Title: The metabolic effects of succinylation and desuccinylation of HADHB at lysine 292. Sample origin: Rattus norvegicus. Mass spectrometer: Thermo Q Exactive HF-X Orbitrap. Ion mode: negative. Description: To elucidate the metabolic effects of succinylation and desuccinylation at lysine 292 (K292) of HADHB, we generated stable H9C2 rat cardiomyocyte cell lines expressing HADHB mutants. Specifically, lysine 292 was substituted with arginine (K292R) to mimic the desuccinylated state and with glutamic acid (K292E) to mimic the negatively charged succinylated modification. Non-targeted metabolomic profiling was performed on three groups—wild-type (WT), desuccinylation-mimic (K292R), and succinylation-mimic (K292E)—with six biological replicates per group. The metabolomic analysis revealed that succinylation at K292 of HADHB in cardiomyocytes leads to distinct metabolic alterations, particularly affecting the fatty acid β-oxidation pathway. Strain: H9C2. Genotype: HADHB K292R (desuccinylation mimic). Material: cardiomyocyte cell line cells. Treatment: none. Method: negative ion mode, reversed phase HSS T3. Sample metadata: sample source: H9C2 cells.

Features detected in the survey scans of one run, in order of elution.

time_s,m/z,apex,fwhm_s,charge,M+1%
400,94.979,4.0e6,7,-,-
400,434.267,1.6e6,8,-,-
400,137.891,1.4e6,7,-,-
400,578.300,1.3e6,8,-,-
400,349.055,6.2e6,5,1,27
400,222.076,2.7e6,5,-,-
400,132.899,2.0e6,12,-,-
400,174.015,1.5e6,10,-,-
400,518.342,1.3e6,4,-,-
401,92.020,2.3e6,5,-,-
401,371.244,1.8e6,6,-,-
401,509.352,1.7e6,7,-,-
401,229.144,1.5e6,9,-,-
401,78.269,1.1e6,5,-,-
401,91.956,1.1e6,5,-,-
401,78.271,1.0e6,4,-,-
401,207.102,9.9e5,5,-,-
402,838.691,2.4e6,4,-,-
402,291.162,1.6e6,39,-,-
402,762.515,9.2e5,13,-,-
403,257.176,3.9e6,6,-,-
403,464.278,1.3e6,7,-,-
403,213.149,7.9e5,7,-,-
403,277.145,6.5e6,6,1,17
403,461.369,6.4e6,5,1,31
403,106.040,3.9e6,4,-,-
403,422.266,2.8e6,5,-,-
403,819.589,2.3e6,7,-,-
403,792.571,2.2e6,15,1,43
403,209.154,1.7e6,10,-,-
403,362.236,1.5e6,5,-,-
403,617.272,9.8e5,7,-,-
403,142.019,9.5e5,6,-,-
403,789.606,9.0e5,6,-,-
403,845.608,9.0e5,9,-,-
403,778.552,6.7e5,3,-,-
403,335.295,6.7e5,4,-,-
404,223.097,4.5e6,4,-,-
404,528.308,2.6e6,8,-,-
404,628.360,1.8e6,5,-,-
404,447.064,1.4e6,9,-,-
404,237.149,1.4e6,7,-,-
404,139.075,1.1e6,4,-,-
404,805.577,1.1e6,7,-,-
404,687.548,1.0e6,7,-,-
404,269.176,9.9e5,6,-,-
404,417.377,6.6e5,3,-,-
404,325.201,5.0e5,4,-,-
405,299.222,4.5e6,7,1,21
405,263.164,1.7e6,8,-,-
405,307.189,1.3e6,5,-,-
405,297.207,1.0e6,7,-,-
405,325.132,7.8e5,3,-,-
405,725.525,7.7e5,5,-,-
405,307.122,7.2e5,4,-,-
405,135.044,5.5e5,6,-,-
406,137.023,1.4e6,28,-,-
406,249.149,1.1e6,8,-,-
406,285.044,1.0e6,3,-,-
406,465.319,7.7e5,4,-,-
406,245.176,7.5e5,5,-,-
406,247.218,7.4e5,5,-,-
406,230.986,7.2e5,5,-,-
406,281.106,7.2e5,4,-,-
406,479.334,7.0e5,3,-,-
406,219.139,6.2e5,3,-,-
406,101.060,6.0e5,5,-,-
406,185.118,5.2e5,6,-,-
406,343.168,3.5e6,4,-,-
406,510.496,3.1e6,4,-,-
406,582.520,3.1e6,5,-,-
406,509.488,2.3e6,4,-,-
406,511.500,2.2e6,4,-,-
406,229.181,1.8e6,20,-,-
406,560.487,1.6e6,4,-,-
406,591.465,1.6e6,4,-,-
406,312.225,1.2e6,16,-,-
406,345.164,1.2e6,5,-,-
406,767.546,1.2e6,6,-,-
406,300.026,1.2e6,10,-,-
406,460.284,1.1e6,3,-,-
406,433.033,9.9e5,11,-,-
406,581.515,9.4e5,4,-,-
406,734.513,7.4e5,6,-,-
406,306.077,7.3e5,7,-,-
406,777.551,6.4e5,4,-,-
406,237.091,6.0e5,3,-,-
407,353.108,1.5e6,6,-,-
407,225.007,1.5e6,13,-,-
407,391.064,1.2e6,10,-,-
407,252.082,1.2e6,4,-,-
407,371.281,1.0e6,16,-,-
407,323.186,1.0e6,4,-,-
407,126.060,9.7e5,11,-,-
407,834.526,9.6e5,5,-,-
407,868.611,8.6e5,4,-,-
407,714.511,7.5e5,5,-,-
407,279.232,5.0e5,5,-,-
408,502.294,4.8e6,7,1,26
408,383.206,1.8e6,4,-,-
408,494.252,1.6e6,12,-,-
408,525.304,1.0e6,7,-,-
408,885.550,7.9e5,9,-,-
408,763.522,5.4e5,4,-,-
408,190.948,5.3e5,5,-,-
409,337.131,1.7e6,5,-,-
409,267.196,1.7e6,26,-,-
409,273.134,1.5e6,4,-,-
409,532.301,1.3e6,4,-,-
409,721.503,1.2e6,7,-,-
409,341.270,9.0e5,5,-,-
409,301.016,5.2e6,10,1,26
409,530.302,2.6e6,6,-,-
409,283.234,2.0e6,10,-,-
409,449.044,1.9e6,10,1,46
409,448.281,1.6e6,4,-,-
409,257.211,1.1e6,9,-,-
409,243.009,9.1e5,15,-,-
409,725.535,7.5e5,7,-,-
410,197.154,6.2e6,9,-,-
410,389.207,4.1e6,4,1,34
410,431.031,3.8e6,11,1,40
410,205.160,1.3e6,5,-,-
410,350.197,1.2e6,4,-,-
410,137.034,7.1e5,10,-,-
411,107.035,5.1e6,4,-,-
411,109.040,3.7e6,4,-,-
411,259.128,3.5e6,4,-,-
411,92.024,2.9e6,4,-,-
411,505.427,2.1e6,4,-,-
411,205.123,1.7e6,3,-,-
411,365.267,1.3e6,10,-,-
411,220.170,1.2e6,4,-,-
411,97.040,1.2e6,14,-,-
411,343.228,1.1e6,4,-,-
412,247.187,2.2e6,4,-,-
412,485.019,1.2e6,6,-,-
412,393.336,1.1e6,9,-,-
412,146.045,7.2e5,7,-,-
412,125.023,6.0e5,7,-,-
412,451.033,6.5e6,8,1,47
412,541.083,3.8e6,7,1,52
412,790.550,3.4e6,6,-,-
412,371.064,3.1e6,7,-,-
412,241.038,2.6e6,5,-,-
412,499.071,2.3e6,4,-,-
412,167.019,1.5e6,4,-,-
412,241.056,1.1e6,7,-,-
412,501.069,1.1e6,7,-,-
412,329.268,9.9e5,13,-,-
412,188.951,8.7e5,13,-,-
412,274.891,7.8e5,10,-,-
412,435.002,7.7e5,6,-,-
412,795.523,7.6e5,7,-,-
412,113.034,7.5e5,10,-,-
412,294.982,7.3e5,10,-,-
413,297.279,3.1e6,8,-,-
413,301.111,3.0e6,9,-,-
413,280.983,2.7e6,40,-,-
413,98.024,2.0e6,16,-,-
413,775.553,1.7e6,8,1,60
413,250.144,1.4e6,7,-,-
413,528.028,9.0e5,11,-,-
413,369.203,8.1e5,7,-,-
414,259.191,4.3e6,5,1,20
414,343.285,2.0e6,8,-,-
414,568.265,1.2e6,7,-,-
414,367.358,9.7e5,19,-,-
414,230.986,7.1e5,40,-,-
415,247.170,5.6e6,4,-,-
415,244.984,3.8e6,53,-,-
415,303.217,3.2e6,5,-,-
415,506.324,1.3e6,7,-,-
415,250.181,8.4e5,3,-,-
415,580.358,5.3e6,7,1,40
415,344.978,2.9e6,58,-,-
415,133.051,2.3e6,2,-,-
415,262.182,1.6e6,4,-,-
415,107.024,1.4e6,9,-,-
416,285.243,5.6e6,7,1,23
416,379.315,3.5e6,3,-,-
416,165.040,3.3e6,15,-,-
416,357.013,2.7e6,7,1,38
416,343.170,2.0e6,4,-,-
416,380.319,1.9e6,3,-,-
416,211.170,1.7e6,10,-,-
416,149.009,1.2e6,8,-,-
416,93.260,6.9e5,4,-,-
417,409.023,5.4e6,5,-,-
417,194.988,9.7e5,16,-,-
417,225.061,7.4e5,16,-,-
418,411.019,2.7e6,4,-,-
418,180.989,2.1e6,53,-,-
418,251.094,1.7e6,7,-,-
418,331.100,1.4e6,4,-,-
418,277.145,5.8e6,5,1,19
418,325.239,4.7e6,6,1,20
418,388.154,3.3e6,5,-,-
418,389.161,2.2e6,6,-,-
418,544.265,2.0e6,9,-,-
